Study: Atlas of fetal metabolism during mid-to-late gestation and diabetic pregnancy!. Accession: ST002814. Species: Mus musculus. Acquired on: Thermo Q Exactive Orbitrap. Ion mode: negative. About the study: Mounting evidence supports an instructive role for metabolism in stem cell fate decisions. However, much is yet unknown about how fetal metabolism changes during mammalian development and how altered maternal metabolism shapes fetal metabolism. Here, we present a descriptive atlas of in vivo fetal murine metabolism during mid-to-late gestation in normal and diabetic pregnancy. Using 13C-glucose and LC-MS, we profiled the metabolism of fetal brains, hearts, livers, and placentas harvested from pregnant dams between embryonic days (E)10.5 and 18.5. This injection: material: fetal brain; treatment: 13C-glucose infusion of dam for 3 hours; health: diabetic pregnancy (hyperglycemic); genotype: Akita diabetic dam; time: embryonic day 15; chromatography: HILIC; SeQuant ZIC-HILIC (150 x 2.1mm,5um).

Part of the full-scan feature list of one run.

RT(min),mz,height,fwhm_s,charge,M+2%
10.99,503.956,4.1e4,27,-,-
10.99,205.033,3.8e4,20,-,-
10.99,139.013,3.2e4,17,-,-
10.99,183.002,3.0e4,17,-,-
10.99,249.143,2.8e4,21,-,-
10.99,184.951,2.6e4,149,-,-
10.99,458.945,2.5e4,27,-,-
10.99,525.015,2.3e4,17,-,-
10.99,382.950,2.0e4,55,-,-
10.99,480.926,1.4e4,38,-,-
10.99,521.953,1.2e4,27,-,-
11.05,251.468,1.6e5,27,2,-
11.05,191.087,7.9e4,37,-,-
11.05,503.940,7.9e4,27,-,-
11.05,96.958,6.5e4,73,-,-
11.05,183.028,4.7e4,24,-,-
11.05,260.473,3.5e4,24,-,-
11.05,517.034,3.5e4,17,-,-
11.05,525.923,2.5e4,21,-,-
11.05,358.042,1.8e4,17,-,-
11.05,238.908,1.8e4,93,-,-
11.05,185.026,1.6e4,30,-,-
11.05,254.911,1.5e4,79,-,-
11.11,286.066,4.6e4,17,-,-
11.11,326.058,4.4e4,21,-,-
11.11,402.053,3.7e4,14,-,-
11.11,189.123,3.2e4,24,-,-
11.11,176.934,2.2e4,120,-,-
11.11,163.023,2.0e4,24,-,-
11.16,325.032,1.6e5,21,1,9
11.16,162.012,5.5e4,21,-,-
11.16,462.063,4.2e4,21,-,-
11.16,248.021,3.7e4,31,-,-
11.16,368.996,3.5e4,28,-,-
11.16,230.528,2.5e4,17,-,-
11.16,347.014,2.2e4,17,-,-
11.16,251.039,2.0e4,21,-,-
11.16,204.031,1.4e4,24,-,-
11.22,422.084,1.2e5,17,1,-
11.22,232.044,2.6e4,17,-,-
11.22,152.925,2.4e4,113,-,-
11.22,154.996,1.9e4,17,-,-
11.22,432.967,1.5e4,17,-,-
11.22,263.039,1.3e4,109,-,-
11.28,131.081,1.2e5,28,-,-
11.28,386.031,7.9e4,18,-,-
11.28,116.981,4.5e4,28,-,-
11.28,161.007,1.9e4,28,-,-
11.28,99.007,1.3e4,77,-,-
11.34,308.055,5.0e4,123,-,-
11.34,336.055,3.1e4,45,-,-
11.34,192.917,2.7e4,83,-,-
11.34,408.887,1.3e4,32,-,-
11.34,432.123,1.3e4,14,-,-
11.34,414.885,1.1e4,18,-,-
11.40,240.869,2.2e5,28,-,-
11.40,238.868,1.7e5,28,-,-
11.40,237.869,1.6e5,28,-,-
11.40,234.870,1.4e5,28,-,-
11.40,242.871,8.9e4,28,-,-
11.40,239.869,8.8e4,24,-,-
11.40,236.868,8.4e4,28,-,-
11.40,158.942,7.3e4,93,-,-
11.40,162.891,6.8e4,24,-,-
11.40,160.890,4.0e4,32,-,-
11.40,159.892,3.9e4,24,-,-
11.40,136.960,3.9e4,116,-,-
11.40,216.926,3.5e4,96,-,-
11.40,156.893,3.4e4,24,-,-
11.40,318.846,3.0e4,28,-,-
11.40,161.892,2.5e4,28,-,-
11.40,164.893,2.4e4,28,-,-
11.40,260.890,1.5e4,76,-,-
11.40,317.846,1.4e4,17,-,-
11.40,314.845,1.3e4,17,-,-
11.45,147.028,1.3e5,28,-,-
11.45,118.950,6.8e4,116,-,-
11.45,302.050,3.5e4,21,-,-
11.45,316.845,2.4e4,25,-,-
11.45,315.846,2.2e4,21,-,-
11.45,312.847,2.1e4,25,-,-
11.45,158.891,1.9e4,28,-,-
11.45,241.868,1.5e4,14,-,-
11.51,252.922,2.2e4,76,-,-
11.51,404.128,1.3e4,14,-,-
11.51,156.028,1.2e4,25,-,-
11.57,146.044,1.2e5,21,1,-
11.57,174.039,8.8e4,18,-,-
11.57,340.957,5.0e4,18,-,-
11.57,601.005,4.8e4,18,-,-
11.57,240.011,3.4e4,18,-,-
11.57,136.948,2.2e4,100,-,-
11.57,622.987,2.2e4,21,-,-
11.57,289.008,1.9e4,18,-,-
11.57,261.993,1.5e4,21,-,-
11.63,174.945,7.8e4,96,-,-
11.63,497.062,3.8e4,17,-,-
11.63,196.927,2.6e4,100,-,-
11.63,270.027,2.3e4,17,-,-
11.63,187.118,2.1e4,24,-,-
